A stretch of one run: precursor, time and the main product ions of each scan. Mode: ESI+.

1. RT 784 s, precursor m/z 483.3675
> {105.0695, 12}
> {150.1350, 11}
> {172.1204, 11}
> {189.0830, 10}
> {198.1880, 11}
> {226.2157, 13}
> {236.0607, 16}
> {260.9570, 10}
> {331.1982, 11}
> {442.3175, 12}
> {445.3404, 10}
> {462.3025, 11}
> {480.3574, 12}
> {480.5445, 61}
> {481.3600, 16}
> {481.4568, 10}
> {481.5561, 17}
> {483.3641, 100}

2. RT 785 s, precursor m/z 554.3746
> {216.9116, 6}
> {226.9519, 5}
> {254.2431, 4}
> {348.1243, 5}
> {351.1683, 4}
> {427.3123, 4}
> {430.9072, 4}
> {481.2658, 4}
> {504.5450, 4}
> {543.3707, 5}
> {550.6539, 5}
> {551.1677, 4}
> {551.3502, 4}
> {551.6311, 16}
> {552.4159, 5}
> {552.6286, 7}
> {552.8635, 5}
> {554.3730, 100}

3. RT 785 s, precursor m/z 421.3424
> {115.0889, 30}
> {116.0889, 11}
> {137.0713, 13}
> {158.9616, 12}
> {167.0179, 14}
> {172.1101, 12}
> {185.0086, 13}
> {199.1391, 11}
> {216.9273, 21}
> {221.0582, 14}
> {226.9473, 13}
> {250.0622, 11}
> {321.2526, 14}
> {379.3047, 12}
> {390.6912, 16}
> {419.0058, 12}
> {419.1973, 16}
> {421.3380, 100}

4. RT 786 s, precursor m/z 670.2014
> {116.0546, 9}
> {172.1163, 16}
> {173.1156, 9}
> {226.9506, 6}
> {229.0451, 10}
> {263.0260, 9}
> {283.0288, 7}
> {311.2911, 12}
> {464.1086, 52}
> {465.1129, 20}
> {466.1095, 100}
> {467.1115, 20}
> {468.1071, 57}
> {469.1100, 21}
> {470.1065, 8}
> {668.2046, 7}
> {668.6123, 6}
> {670.1959, 32}

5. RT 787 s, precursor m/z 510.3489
> {173.0864, 5}
> {282.3211, 4}
> {373.7207, 4}
> {440.2442, 5}
> {464.2348, 3}
> {467.3187, 3}
> {492.3486, 4}
> {508.3374, 4}
> {508.5790, 80}
> {510.3447, 100}

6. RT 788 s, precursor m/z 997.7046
> {173.0799, 16}
> {174.1130, 15}
> {200.9489, 14}
> {217.1049, 15}
> {471.1167, 13}
> {471.8508, 13}
> {473.1021, 15}
> {487.1071, 13}
> {512.8755, 15}
> {527.2578, 14}
> {540.8943, 18}
> {611.4131, 13}
> {640.2075, 14}
> {751.5864, 13}
> {864.4747, 15}
> {915.2527, 17}
> {936.6602, 13}
> {997.6967, 100}

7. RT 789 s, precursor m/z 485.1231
> {151.1288, 36}
> {172.1119, 41}
> {186.1389, 41}
> {186.1607, 40}
> {200.9489, 41}
> {216.9202, 64}
> {312.8434, 36}
> {377.2141, 36}
> {378.2236, 41}
> {416.3088, 34}
> {439.3476, 65}
> {441.3241, 36}
> {456.2163, 35}
> {463.2743, 43}
> {468.3298, 33}
> {482.3596, 55}
> {483.3604, 43}
> {485.1176, 100}

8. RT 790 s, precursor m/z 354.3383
> {95.0861, 11}
> {99.0625, 13}
> {150.1275, 13}
> {158.9589, 9}
> {180.1761, 11}
> {184.0754, 24}
> {218.9182, 10}
> {221.1204, 12}
> {226.9494, 9}
> {262.2286, 14}
> {264.2677, 18}
> {308.2319, 11}
> {313.2909, 9}
> {331.3011, 19}
> {332.3076, 10}
> {351.4108, 9}
> {352.3759, 10}
> {354.3374, 100}

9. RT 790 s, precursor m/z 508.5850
> {118.0484, 3}
> {124.9313, 3}
> {150.1275, 3}
> {159.1248, 4}
> {163.1491, 3}
> {204.0856, 5}
> {284.3281, 5}
> {298.2581, 3}
> {350.7881, 4}
> {396.4516, 3}
> {403.1888, 3}
> {465.1658, 3}
> {467.3458, 3}
> {483.3227, 3}
> {506.3400, 3}
> {506.4754, 4}
> {506.5601, 5}
> {508.5794, 100}

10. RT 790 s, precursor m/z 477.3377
> {116.0530, 14}
> {166.0881, 9}
> {172.1145, 15}
> {174.1106, 10}
> {177.0324, 9}
> {190.9266, 9}
> {204.0922, 11}
> {210.0901, 13}
> {211.0989, 13}
> {216.9223, 10}
> {268.0296, 9}
> {270.9750, 14}
> {310.2303, 11}
> {461.3275, 9}
> {474.3189, 12}
> {475.0916, 11}
> {475.3203, 26}
> {477.3339, 100}

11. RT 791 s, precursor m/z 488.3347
> {109.0978, 10}
> {116.0504, 11}
> {158.9659, 13}
> {167.9855, 14}
> {214.0197, 10}
> {226.9486, 19}
> {265.9643, 11}
> {302.1618, 13}
> {315.0055, 10}
> {335.1765, 13}
> {353.0583, 12}
> {431.3538, 31}
> {445.2639, 25}
> {463.2665, 11}
> {486.2738, 21}
> {486.3420, 11}
> {486.4956, 19}
> {488.3307, 100}

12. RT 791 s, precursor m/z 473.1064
> {116.0535, 10}
> {135.0036, 7}
> {153.0016, 7}
> {158.9668, 6}
> {172.1149, 38}
> {200.9506, 23}
> {210.0669, 7}
> {213.1704, 8}
> {226.9518, 7}
> {268.0305, 7}
> {270.9720, 8}
> {336.9278, 7}
> {455.3461, 7}
> {457.3230, 6}
> {470.4846, 8}
> {471.1037, 100}
> {471.3319, 10}
> {473.1012, 45}

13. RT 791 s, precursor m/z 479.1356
> {118.0507, 10}
> {135.0009, 12}
> {158.9642, 12}
> {167.9865, 11}
> {172.1154, 16}
> {203.1870, 13}
> {211.0979, 13}
> {268.0254, 12}
> {275.0487, 16}
> {309.2393, 12}
> {437.3638, 12}
> {444.9548, 11}
> {476.1213, 11}
> {476.4293, 16}
> {477.3350, 100}
> {477.4079, 11}
> {477.4840, 12}
> {479.1310, 28}

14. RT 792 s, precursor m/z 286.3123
> {112.1158, 13}
> {186.0658, 9}
> {205.9193, 12}
> {210.2138, 15}
> {217.0816, 9}
> {217.1046, 11}
> {217.9299, 11}
> {222.1396, 12}
> {230.2356, 5}
> {239.1532, 8}
> {241.9218, 6}
> {243.2237, 13}
> {268.3045, 13}
> {269.2947, 10}
> {271.0907, 14}
> {282.3495, 7}
> {284.2952, 29}
> {286.3111, 100}

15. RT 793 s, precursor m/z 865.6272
> {128.9545, 5}
> {132.9919, 4}
> {146.9839, 4}
> {150.1292, 8}
> {166.9895, 4}
> {184.0732, 4}
> {226.9493, 10}
> {359.2036, 7}
> {478.3494, 4}
> {542.5114, 4}
> {678.6459, 4}
> {725.5458, 6}
> {726.5733, 4}
> {796.7845, 4}
> {800.5529, 4}
> {858.5465, 5}
> {863.6962, 6}
> {865.6224, 100}

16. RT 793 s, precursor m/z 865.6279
> {146.9865, 4}
> {151.1313, 7}
> {184.0748, 5}
> {198.0984, 6}
> {199.1390, 6}
> {242.1787, 5}
> {318.8918, 5}
> {360.3270, 9}
> {393.2939, 9}
> {465.3415, 5}
> {477.3422, 8}
> {494.5616, 8}
> {495.2930, 5}
> {495.3380, 6}
> {495.5639, 6}
> {496.3033, 6}
> {666.6400, 5}
> {865.6201, 100}

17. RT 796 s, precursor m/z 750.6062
> {150.1250, 6}
> {171.0011, 6}
> {301.1431, 10}
> {360.3155, 4}
> {413.2647, 100}
> {414.2701, 36}
> {415.2721, 10}
> {475.3697, 5}
> {685.4343, 12}
> {748.5455, 4}
> {748.6342, 5}

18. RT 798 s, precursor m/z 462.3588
> {109.1082, 3}
> {149.0250, 3}
> {153.1124, 2}
> {166.0808, 4}
> {175.0337, 2}
> {177.1543, 3}
> {190.9212, 2}
> {270.3247, 2}
> {301.1490, 3}
> {383.1635, 3}
> {394.2952, 5}
> {396.0240, 2}
> {421.3354, 2}
> {424.3351, 2}
> {460.1149, 2}
> {460.3113, 3}
> {460.4138, 2}
> {462.3546, 100}

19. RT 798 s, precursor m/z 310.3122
> {144.1411, 52}
> {154.0101, 45}
> {158.9617, 60}
> {173.9374, 29}
> {176.0198, 32}
> {184.8923, 68}
> {187.1861, 45}
> {194.0912, 54}
> {226.9590, 51}
> {243.9413, 74}
> {245.1489, 54}
> {259.8847, 41}
> {308.1378, 42}
> {308.1657, 100}
> {308.2147, 53}
> {310.3079, 89}

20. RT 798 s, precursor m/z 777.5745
> {174.9573, 16}
> {185.0737, 27}
> {195.0545, 14}
> {310.1534, 16}
> {325.1858, 17}
> {327.2374, 14}
> {350.9486, 13}
> {352.8900, 20}
> {427.2467, 14}
> {466.5360, 45}
> {475.3843, 13}
> {539.4614, 14}
> {641.1506, 13}
> {773.5832, 26}
> {774.5220, 15}
> {774.5936, 20}
> {775.5602, 13}
> {777.5721, 100}

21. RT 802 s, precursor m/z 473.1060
> {106.0510, 6}
> {116.0525, 34}
> {128.1463, 5}
> {135.0033, 5}
> {172.1154, 32}
> {174.1119, 7}
> {265.9673, 4}
> {269.0367, 5}
> {270.9730, 5}
> {286.0344, 4}
> {299.2212, 4}
> {336.9292, 8}
> {433.2153, 4}
> {471.1032, 100}
> {471.2462, 9}
> {471.3345, 5}
> {471.3820, 4}
> {473.1038, 90}

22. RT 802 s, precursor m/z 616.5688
> {124.1162, 8}
> {134.9981, 8}
> {150.1275, 18}
> {150.9797, 8}
> {151.1338, 8}
> {175.9562, 8}
> {201.9546, 8}
> {216.9253, 7}
> {226.9588, 7}
> {244.9866, 7}
> {259.0910, 9}
> {297.1249, 7}
> {333.0553, 7}
> {397.0500, 7}
> {473.1055, 9}
> {614.5567, 13}
> {614.5720, 13}
> {616.5612, 100}

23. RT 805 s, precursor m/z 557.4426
> {119.0865, 2}
> {150.1300, 5}
> {164.1431, 2}
> {172.1153, 2}
> {178.1251, 2}
> {189.1680, 2}
> {219.1391, 2}
> {244.8497, 2}
> {252.0804, 2}
> {268.0356, 2}
> {300.2791, 2}
> {323.1066, 2}
> {354.8942, 2}
> {423.0936, 2}
> {514.2110, 2}
> {520.2716, 2}
> {555.2964, 2}
> {557.4370, 100}

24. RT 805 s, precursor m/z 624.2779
> {150.1262, 47}
> {216.9234, 12}
> {226.9517, 14}
> {246.9281, 9}
> {300.0597, 9}
> {331.9495, 18}
> {352.9034, 10}
> {415.9727, 13}
> {455.9995, 12}
> {477.9813, 19}
> {540.0051, 32}
> {558.0190, 12}
> {585.4853, 13}
> {621.4218, 12}
> {622.0300, 100}
> {622.3922, 10}
> {622.5242, 12}
> {624.2725, 10}

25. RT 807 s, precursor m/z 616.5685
> {104.1150, 6}
> {150.1248, 16}
> {167.9940, 5}
> {184.8896, 5}
> {189.0885, 5}
> {217.0962, 5}
> {226.9498, 5}
> {310.3073, 6}
> {311.3107, 5}
> {328.1954, 5}
> {341.2039, 5}
> {349.1200, 5}
> {360.1646, 5}
> {545.4630, 5}
> {571.0847, 5}
> {614.3522, 5}
> {614.5414, 5}
> {616.5603, 100}

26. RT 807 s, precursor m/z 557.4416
> {107.9677, 6}
> {135.0100, 6}
> {135.1164, 6}
> {167.9914, 6}
> {173.1376, 7}
> {208.0810, 7}
> {226.9493, 8}
> {254.2843, 6}
> {260.9088, 6}
> {282.2725, 8}
> {294.9389, 6}
> {302.9957, 6}
> {352.8984, 14}
> {420.8944, 8}
> {554.4587, 7}
> {554.8647, 6}
> {555.4726, 8}
> {557.4368, 100}

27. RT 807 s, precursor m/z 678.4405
> {127.0355, 12}
> {135.0008, 24}
> {150.1272, 56}
> {189.1323, 15}
> {200.9509, 29}
> {203.1272, 12}
> {217.1070, 12}
> {226.9513, 13}
> {304.9735, 14}
> {311.2910, 14}
> {403.2006, 14}
> {406.9547, 24}
> {463.3037, 24}
> {463.3587, 14}
> {489.3193, 28}
> {593.3412, 12}
> {676.5836, 16}
> {678.4354, 100}

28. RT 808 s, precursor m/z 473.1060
> {116.0533, 20}
> {118.0470, 4}
> {128.1418, 5}
> {168.0249, 4}
> {172.1152, 72}
> {173.1181, 7}
> {268.9714, 4}
> {270.9753, 10}
> {287.0325, 8}
> {288.0285, 5}
> {429.3138, 4}
> {431.3315, 7}
> {470.3881, 26}
> {471.1043, 81}
> {471.2472, 6}
> {471.3337, 5}
> {471.3908, 17}
> {473.1024, 100}

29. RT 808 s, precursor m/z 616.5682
> {136.1060, 4}
> {137.0992, 5}
> {156.1405, 9}
> {217.1063, 5}
> {238.0710, 4}
> {255.1228, 5}
> {270.9833, 5}
> {283.2531, 4}
> {315.1888, 5}
> {342.2340, 5}
> {344.8752, 4}
> {367.2544, 5}
> {411.8826, 4}
> {412.8590, 6}
> {442.2925, 4}
> {612.4965, 5}
> {613.4980, 5}
> {616.5627, 100}

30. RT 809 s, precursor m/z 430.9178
> {131.0756, 14}
> {158.9648, 40}
> {177.0455, 11}
> {184.8921, 11}
> {189.0092, 15}
> {222.0950, 10}
> {226.9482, 100}
> {227.9579, 11}
> {239.1531, 12}
> {296.8676, 12}
> {319.8842, 12}
> {320.0052, 11}
> {349.1869, 14}
> {362.9573, 15}
> {428.3618, 12}
> {429.2148, 12}
> {429.3249, 22}
> {429.3759, 15}

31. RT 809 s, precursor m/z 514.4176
> {107.9698, 17}
> {178.0957, 18}
> {186.8865, 17}
> {192.0309, 17}
> {203.1924, 17}
> {206.1478, 23}
> {226.9575, 18}
> {231.0970, 21}
> {283.2603, 27}
> {380.2392, 20}
> {453.7841, 17}
> {473.2961, 17}
> {476.4055, 21}
> {511.4100, 19}
> {512.2984, 21}
> {512.5077, 53}
> {512.7406, 19}
> {514.4207, 100}

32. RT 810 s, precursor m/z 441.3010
> {133.0998, 6}
> {173.0748, 5}
> {173.1298, 4}
> {199.1560, 5}
> {222.0951, 5}
> {243.1119, 4}
> {273.2675, 4}
> {305.1648, 4}
> {315.1536, 6}
> {366.3817, 4}
> {393.3194, 4}
> {395.3389, 4}
> {396.3169, 5}
> {401.0175, 6}
> {421.3476, 5}
> {439.2833, 8}
> {439.3519, 6}
> {441.2985, 100}

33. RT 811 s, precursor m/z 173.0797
> {132.0755, 9}
> {135.1026, 17}
> {146.0901, 7}
> {160.0952, 4}
> {173.0783, 100}

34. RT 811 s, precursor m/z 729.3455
> {116.0516, 29}
> {137.1202, 17}
> {150.1240, 28}
> {172.1149, 86}
> {197.0132, 16}
> {207.0250, 27}
> {260.0096, 16}
> {308.2913, 22}
> {412.1127, 23}
> {441.3080, 22}
> {552.2474, 17}
> {588.5389, 16}
> {589.5533, 29}
> {685.4330, 62}
> {686.4272, 25}
> {687.4394, 18}
> {727.4725, 100}
> {729.3387, 63}

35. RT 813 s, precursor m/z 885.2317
> {172.1190, 11}
> {213.9991, 8}
> {216.9262, 9}
> {270.9748, 8}
> {294.9334, 8}
> {406.9457, 9}
> {462.3301, 9}
> {463.3590, 14}
> {464.3511, 21}
> {466.5317, 100}
> {467.5389, 37}
> {468.5442, 14}
> {471.1026, 27}
> {472.1046, 8}
> {473.1011, 14}
> {677.8010, 8}
> {881.6489, 8}
> {883.5854, 9}

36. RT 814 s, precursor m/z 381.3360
> {95.0841, 11}
> {135.0030, 7}
> {158.9665, 12}
> {167.9939, 7}
> {168.9910, 7}
> {184.8919, 8}
> {213.1636, 8}
> {226.9543, 9}
> {226.9886, 10}
> {243.9378, 10}
> {257.1802, 9}
> {308.1477, 10}
> {310.2404, 10}
> {315.1815, 8}
> {341.3214, 7}
> {343.0000, 9}
> {343.2249, 7}
> {381.3336, 100}

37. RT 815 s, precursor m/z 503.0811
> {172.1144, 58}
> {174.1129, 13}
> {231.0997, 15}
> {282.2762, 22}
> {298.1339, 13}
> {437.2421, 14}
> {441.3032, 24}
> {442.3038, 14}
> {460.3372, 18}
> {461.3394, 31}
> {462.3380, 17}
> {462.6573, 14}
> {463.3554, 100}
> {464.3571, 30}
> {500.4237, 15}
> {501.0054, 16}
> {501.3419, 31}
> {503.0739, 17}

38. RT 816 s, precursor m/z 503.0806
> {116.0524, 31}
> {122.1001, 16}
> {172.1151, 54}
> {184.8893, 30}
> {252.8880, 17}
> {282.2824, 17}
> {442.3185, 17}
> {459.3171, 22}
> {461.3367, 38}
> {462.3460, 69}
> {463.3508, 100}
> {464.3592, 28}
> {465.1181, 17}
> {465.3073, 26}
> {465.3561, 21}
> {500.5232, 39}
> {501.4293, 22}
> {503.0748, 21}

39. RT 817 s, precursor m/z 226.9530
> {90.9783, 34}
> {109.1080, 61}
> {116.9739, 52}
> {142.1598, 100}
> {143.9617, 42}
> {158.9650, 45}
> {169.0842, 55}
> {184.1702, 55}
> {184.2080, 81}
> {184.9823, 49}
> {197.1052, 59}
> {208.1699, 51}
> {210.1155, 40}
> {225.1453, 50}
> {225.2021, 29}

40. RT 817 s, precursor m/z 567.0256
> {116.0527, 38}
> {117.0584, 14}
> {150.1262, 16}
> {172.1149, 100}
> {173.1192, 22}
> {174.1085, 12}
> {226.9488, 12}
> {236.0591, 10}
> {294.9373, 8}
> {362.9248, 13}
> {430.9122, 9}
> {471.1000, 19}
> {472.1057, 11}
> {473.1051, 39}
> {503.0766, 65}
> {504.0758, 18}
> {505.0732, 55}
> {506.0773, 10}

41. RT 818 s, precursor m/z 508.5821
> {116.0622, 4}
> {123.1027, 3}
> {144.1408, 3}
> {206.0818, 3}
> {256.2578, 11}
> {256.3038, 6}
> {284.2944, 9}
> {302.9885, 3}
> {315.1531, 7}
> {441.2966, 51}
> {442.2993, 23}
> {443.3014, 9}
> {450.9519, 3}
> {465.3602, 3}
> {506.4172, 3}
> {506.4657, 6}
> {506.5493, 4}
> {508.5772, 100}

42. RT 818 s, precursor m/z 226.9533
> {100.9531, 54}
> {148.9640, 58}
> {158.9649, 100}
> {164.9715, 30}
> {182.0990, 54}
> {184.1944, 53}
> {198.1095, 63}
> {202.9738, 47}
> {225.1352, 71}

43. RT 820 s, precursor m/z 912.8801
> {226.9518, 7}
> {233.0675, 6}
> {236.9757, 6}
> {309.2106, 6}
> {354.8960, 6}
> {441.2868, 7}
> {477.3308, 8}
> {492.3259, 6}
> {494.5631, 100}
> {495.3327, 12}
> {495.5622, 28}
> {498.9197, 6}
> {547.4727, 6}
> {853.7413, 7}
> {909.6075, 6}
> {909.6616, 7}
> {910.7338, 7}
> {911.0667, 8}

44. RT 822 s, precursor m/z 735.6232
> {116.0567, 13}
> {139.1387, 13}
> {158.9709, 15}
> {184.0763, 12}
> {200.9525, 18}
> {217.1489, 13}
> {226.9510, 15}
> {284.2949, 45}
> {285.3008, 20}
> {366.3726, 100}
> {367.3766, 82}
> {368.3776, 24}
> {475.3200, 13}
> {694.4874, 13}
> {733.4561, 20}
> {733.5568, 16}
> {733.5835, 15}
> {735.6221, 22}

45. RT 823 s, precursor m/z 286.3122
> {155.1778, 14}
> {184.8866, 9}
> {216.9240, 23}
> {220.0266, 8}
> {239.1499, 10}
> {240.1512, 6}
> {262.9023, 13}
> {269.1182, 11}
> {269.2782, 10}
> {270.1247, 10}
> {272.1335, 14}
> {274.1563, 9}
> {281.9949, 6}
> {284.3009, 12}
> {284.3289, 9}
> {286.3102, 100}

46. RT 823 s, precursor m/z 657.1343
> {135.1024, 22}
> {136.1199, 14}
> {150.1275, 100}
> {158.9724, 19}
> {179.1569, 14}
> {224.9692, 16}
> {252.8802, 18}
> {339.2881, 33}
> {340.2865, 18}
> {390.1085, 29}
> {484.0124, 31}
> {485.0318, 15}
> {589.4932, 15}
> {603.5348, 44}
> {604.5278, 27}
> {621.5558, 16}
> {655.5931, 17}
> {657.1273, 81}

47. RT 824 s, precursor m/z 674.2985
> {122.0714, 7}
> {150.1252, 8}
> {156.1364, 17}
> {172.1117, 12}
> {210.0906, 13}
> {217.1135, 8}
> {226.9505, 10}
> {282.0981, 32}
> {283.0966, 14}
> {313.3256, 9}
> {314.0680, 49}
> {316.0661, 8}
> {347.0439, 7}
> {348.0531, 8}
> {391.9228, 7}
> {671.5912, 7}
> {672.6231, 11}
> {674.2962, 100}

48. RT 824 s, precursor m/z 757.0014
> {129.9885, 34}
> {150.1284, 100}
> {172.1263, 42}
> {184.0735, 35}
> {226.9524, 35}
> {311.2892, 45}
> {337.1057, 48}
> {441.3152, 43}
> {442.3171, 44}
> {488.8785, 38}
> {556.8535, 36}
> {619.5325, 49}
> {753.4832, 38}
> {753.5840, 38}
> {753.6953, 43}
> {753.7643, 37}
> {754.5592, 39}
> {754.6099, 49}

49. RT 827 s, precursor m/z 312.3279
> {108.9460, 8}
> {152.1436, 9}
> {158.9666, 7}
> {175.0441, 12}
> {175.9536, 8}
> {177.2178, 7}
> {196.1259, 8}
> {265.2570, 9}
> {266.2776, 7}
> {268.3028, 12}
> {269.2915, 7}
> {294.3254, 8}
> {297.1661, 8}
> {310.1268, 9}
> {310.1671, 11}
> {310.2443, 4}
> {310.3089, 13}
> {312.3269, 100}

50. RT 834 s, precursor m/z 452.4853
> {102.0926, 10}
> {103.0899, 9}
> {198.2245, 10}
> {228.2226, 7}
> {229.1044, 6}
> {256.2633, 21}
> {259.0091, 6}
> {326.8698, 7}
> {329.3031, 6}
> {341.3508, 11}
> {409.3473, 6}
> {413.2711, 8}
> {415.3289, 9}
> {438.3168, 7}
> {450.2112, 7}
> {450.3100, 11}
> {450.4705, 8}
> {452.4810, 100}

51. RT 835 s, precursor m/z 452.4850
> {131.0800, 6}
> {141.1459, 5}
> {177.1672, 6}
> {180.8872, 4}
> {200.9516, 5}
> {216.9266, 5}
> {228.2258, 8}
> {229.2369, 5}
> {256.2625, 7}
> {284.3122, 6}
> {312.3267, 9}
> {383.2991, 5}
> {386.9900, 7}
> {392.3801, 6}
> {409.3456, 5}
> {449.3912, 6}
> {450.3681, 7}
> {452.4816, 100}

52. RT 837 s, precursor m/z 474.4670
> {135.0042, 16}
> {200.9531, 32}
> {204.0926, 8}
> {217.0786, 9}
> {266.2464, 10}
> {270.9791, 12}
> {310.0233, 9}
> {310.3092, 100}
> {311.3112, 10}
> {336.9252, 11}
> {338.3498, 8}
> {431.3232, 9}
> {471.3237, 11}
> {472.1143, 8}
> {472.3925, 15}
> {472.4865, 11}
> {472.5256, 11}
> {474.4637, 32}

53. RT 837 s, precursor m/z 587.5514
> {91.0543, 11}
> {121.1016, 12}
> {149.0409, 12}
> {150.1248, 38}
> {156.1437, 10}
> {163.0702, 11}
> {216.9214, 12}
> {226.9518, 11}
> {232.9096, 10}
> {255.2149, 10}
> {269.2292, 12}
> {285.2171, 18}
> {327.9934, 11}
> {365.1428, 12}
> {548.1951, 11}
> {585.4703, 92}
> {585.5101, 26}
> {587.5450, 100}

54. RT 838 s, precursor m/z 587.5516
> {133.0722, 12}
> {137.1412, 14}
> {150.1272, 23}
> {193.1964, 14}
> {226.9647, 13}
> {245.9813, 16}
> {285.2024, 14}
> {294.0829, 13}
> {336.9090, 14}
> {345.3373, 14}
> {349.1365, 30}
> {352.9045, 12}
> {367.1531, 12}
> {584.3713, 13}
> {584.4211, 18}
> {585.3115, 22}
> {585.4708, 43}
> {587.5483, 100}

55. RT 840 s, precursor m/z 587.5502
> {135.0054, 6}
> {150.1298, 7}
> {210.1072, 7}
> {215.1859, 7}
> {216.9206, 10}
> {270.2167, 9}
> {294.9440, 7}
> {312.8545, 6}
> {315.0004, 8}
> {350.3151, 7}
> {436.3530, 6}
> {511.3813, 10}
> {512.3852, 8}
> {529.3836, 8}
> {584.5214, 7}
> {585.4616, 18}
> {585.5052, 10}
> {587.5475, 100}

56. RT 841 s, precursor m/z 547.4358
> {109.0999, 40}
> {150.1263, 73}
> {173.0828, 86}
> {269.2231, 45}
> {282.2828, 47}
> {287.2431, 42}
> {298.3501, 100}
> {415.4369, 48}
> {427.3948, 43}
> {431.2256, 44}
> {432.9300, 41}
> {477.3839, 41}
> {508.5466, 59}
> {509.5532, 74}
> {545.3615, 58}
> {545.4194, 66}
> {545.4900, 90}
> {547.4359, 71}

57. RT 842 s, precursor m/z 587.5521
> {105.0757, 6}
> {134.9999, 5}
> {150.1283, 13}
> {173.0749, 5}
> {185.1278, 5}
> {212.2386, 5}
> {255.2088, 4}
> {261.0609, 5}
> {270.2003, 5}
> {381.1179, 9}
> {411.3499, 5}
> {441.2137, 5}
> {449.8756, 4}
> {529.4039, 8}
> {547.4363, 5}
> {571.3514, 4}
> {585.4617, 11}
> {587.5457, 100}

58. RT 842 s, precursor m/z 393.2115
> {95.0861, 13}
> {134.0956, 10}
> {150.1251, 12}
> {158.9642, 8}
> {159.9644, 9}
> {213.1035, 9}
> {216.9439, 10}
> {226.9559, 10}
> {254.2495, 10}
> {256.2144, 11}
> {289.1620, 11}
> {319.3116, 14}
> {350.2665, 9}
> {352.2881, 9}
> {375.3615, 10}
> {391.2029, 13}
> {391.2462, 9}
> {393.2111, 100}

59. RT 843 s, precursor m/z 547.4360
> {116.0546, 44}
> {136.1140, 52}
> {150.1281, 100}
> {151.1249, 37}
> {161.1319, 39}
> {184.8880, 32}
> {224.1344, 36}
> {271.1989, 32}
> {286.2488, 34}
> {297.2760, 40}
> {343.1074, 36}
> {508.5382, 50}
> {510.5508, 34}
> {544.4980, 35}
> {545.3604, 97}
> {545.4467, 40}
> {545.4921, 100}
> {547.4321, 76}

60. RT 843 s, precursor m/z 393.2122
> {134.0937, 13}
> {158.9618, 21}
> {167.9968, 8}
> {184.8843, 9}
> {226.9495, 20}
> {254.2814, 10}
> {257.9249, 12}
> {270.9763, 8}
> {282.1826, 9}
> {283.3070, 9}
> {322.2560, 10}
> {323.2535, 8}
> {327.2303, 12}
> {336.2560, 14}
> {347.1709, 8}
> {390.3180, 8}
> {391.2031, 10}
> {393.2075, 100}

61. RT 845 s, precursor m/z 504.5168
> {111.1194, 21}
> {147.0300, 23}
> {173.0778, 21}
> {176.1520, 23}
> {254.1807, 27}
> {265.9581, 38}
> {305.8681, 21}
> {320.8609, 33}
> {426.2153, 23}
> {461.3459, 31}
> {462.3398, 39}
> {463.3561, 50}
> {464.3583, 28}
> {465.3616, 29}
> {467.3275, 27}
> {490.5456, 21}
> {501.4276, 31}
> {504.5105, 100}

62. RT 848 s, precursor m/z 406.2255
> {123.1140, 8}
> {131.0849, 11}
> {135.0066, 29}
> {166.9806, 14}
> {167.9935, 96}
> {168.9949, 19}
> {169.9865, 17}
> {171.1143, 8}
> {184.0815, 10}
> {200.9496, 9}
> {264.2632, 10}
> {270.9774, 12}
> {283.2534, 11}
> {295.3270, 9}
> {363.2954, 9}
> {364.1418, 9}
> {364.9070, 11}
> {406.2223, 100}

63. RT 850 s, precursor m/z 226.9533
> {112.1095, 54}
> {120.0832, 64}
> {128.9651, 62}
> {142.1551, 83}
> {143.9523, 58}
> {158.9649, 99}
> {167.1413, 93}
> {170.0847, 80}
> {181.1605, 59}
> {184.2058, 100}
> {184.9896, 47}
> {185.2116, 93}
> {196.1147, 72}
> {197.1082, 37}
> {210.1186, 49}
> {211.1295, 46}
> {212.1457, 64}
> {225.1127, 59}

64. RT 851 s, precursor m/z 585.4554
> {137.1131, 11}
> {150.1271, 42}
> {167.9939, 12}
> {173.0736, 12}
> {226.9556, 12}
> {257.2281, 12}
> {273.2607, 12}
> {447.9038, 11}
> {450.9436, 13}
> {541.4300, 12}
> {543.3549, 12}
> {544.5483, 15}
> {565.5617, 13}
> {582.5775, 16}
> {583.3976, 15}
> {583.4420, 18}
> {583.4809, 19}
> {585.4474, 100}

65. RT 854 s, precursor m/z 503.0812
> {116.0505, 73}
> {135.0034, 34}
> {136.1122, 39}
> {167.9918, 31}
> {197.9785, 32}
> {217.1084, 37}
> {255.9282, 32}
> {260.9480, 33}
> {268.2951, 34}
> {430.2472, 36}
> {437.2334, 52}
> {461.3321, 93}
> {463.3588, 50}
> {465.3769, 37}
> {500.5165, 47}
> {501.2611, 35}
> {501.3354, 50}
> {501.5226, 100}

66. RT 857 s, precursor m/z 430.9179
> {129.9841, 6}
> {137.0595, 6}
> {150.1347, 7}
> {156.1468, 8}
> {158.9641, 24}
> {167.9913, 13}
> {195.0652, 6}
> {198.1179, 7}
> {226.9504, 100}
> {227.9580, 9}
> {274.2848, 6}
> {382.2751, 7}
> {388.1537, 6}
> {390.3738, 11}
> {391.3597, 10}
> {428.3389, 7}
> {429.3212, 7}
> {429.3849, 9}

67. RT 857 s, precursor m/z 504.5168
> {136.1198, 12}
> {184.8839, 11}
> {230.9818, 13}
> {284.9670, 13}
> {334.3602, 12}
> {393.2005, 11}
> {439.2379, 12}
> {448.4999, 12}
> {461.3315, 17}
> {463.3545, 12}
> {464.3455, 19}
> {467.3339, 17}
> {469.3423, 11}
> {501.1927, 12}
> {501.3503, 11}
> {501.4378, 13}
> {501.5207, 19}
> {504.5147, 100}

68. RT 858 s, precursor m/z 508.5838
> {97.1013, 3}
> {144.1409, 3}
> {201.0448, 3}
> {242.2096, 3}
> {256.2641, 3}
> {270.3196, 4}
> {284.2903, 3}
> {285.3065, 4}
> {445.1053, 3}
> {465.3761, 3}
> {466.5357, 3}
> {469.3456, 6}
> {492.5533, 5}
> {505.5252, 5}
> {506.4745, 9}
> {506.5233, 3}
> {506.5598, 4}
> {508.5784, 100}

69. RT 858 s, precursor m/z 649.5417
> {135.1048, 16}
> {150.1283, 100}
> {151.1294, 45}
> {202.9513, 12}
> {229.0864, 12}
> {239.9613, 19}
> {264.2694, 12}
> {282.0585, 11}
> {316.8444, 13}
> {379.9171, 15}
> {632.6332, 18}
> {646.6331, 15}
> {647.1655, 11}
> {647.4446, 22}
> {647.4980, 16}
> {647.5586, 12}
> {647.6323, 22}
> {649.5340, 54}

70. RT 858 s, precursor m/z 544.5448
> {135.0017, 23}
> {150.1287, 46}
> {169.1982, 13}
> {239.9570, 15}
> {264.1462, 18}
> {270.9759, 28}
> {310.3123, 100}
> {311.3047, 32}
> {343.1476, 15}
> {497.3731, 14}
> {501.3929, 13}
> {503.3116, 14}
> {524.1004, 16}
> {541.3204, 13}
> {542.3701, 17}
> {542.4695, 18}
> {542.5555, 15}
> {544.5434, 88}

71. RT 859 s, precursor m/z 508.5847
> {109.0998, 3}
> {112.1158, 3}
> {144.1219, 3}
> {199.1836, 13}
> {256.2653, 6}
> {257.2603, 3}
> {268.2910, 10}
> {284.2895, 4}
> {337.2892, 4}
> {372.9669, 3}
> {465.3655, 4}
> {466.9272, 4}
> {469.3486, 11}
> {487.3623, 3}
> {505.4336, 19}
> {505.5077, 5}
> {506.4380, 11}
> {508.5798, 100}

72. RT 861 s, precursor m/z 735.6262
> {135.1027, 31}
> {150.1261, 100}
> {158.9643, 43}
> {172.1138, 52}
> {173.0772, 31}
> {189.1407, 31}
> {218.1122, 40}
> {352.8974, 46}
> {362.9305, 31}
> {365.9973, 31}
> {528.8547, 45}
> {598.4679, 35}
> {731.5358, 32}
> {732.6459, 45}
> {732.7443, 34}
> {732.8331, 33}
> {733.4950, 31}
> {733.5789, 57}

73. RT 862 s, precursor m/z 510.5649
> {177.0484, 6}
> {218.9243, 5}
> {254.2858, 8}
> {256.2930, 6}
> {257.2605, 7}
> {283.2635, 6}
> {284.3308, 5}
> {469.3539, 6}
> {470.3441, 6}
> {471.3586, 8}
> {472.3879, 6}
> {492.5520, 7}
> {507.3460, 6}
> {507.4452, 13}
> {508.4461, 10}
> {508.4773, 8}
> {508.5817, 100}
> {510.5632, 26}

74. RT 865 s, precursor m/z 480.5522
> {134.9983, 6}
> {184.9867, 6}
> {214.2493, 8}
> {216.9230, 6}
> {218.9178, 7}
> {243.9408, 8}
> {251.9915, 6}
> {311.3139, 7}
> {404.2318, 7}
> {414.1147, 8}
> {423.3672, 6}
> {439.1692, 7}
> {443.1714, 6}
> {452.4153, 6}
> {475.2199, 7}
> {478.3912, 6}
> {478.4430, 10}
> {480.5475, 100}

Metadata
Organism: Fusobacterium nucleatum
Instrument: maXis
Preparation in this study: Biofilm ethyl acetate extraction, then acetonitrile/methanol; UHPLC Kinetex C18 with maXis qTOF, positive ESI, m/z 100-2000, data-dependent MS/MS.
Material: biofilm extract
Title: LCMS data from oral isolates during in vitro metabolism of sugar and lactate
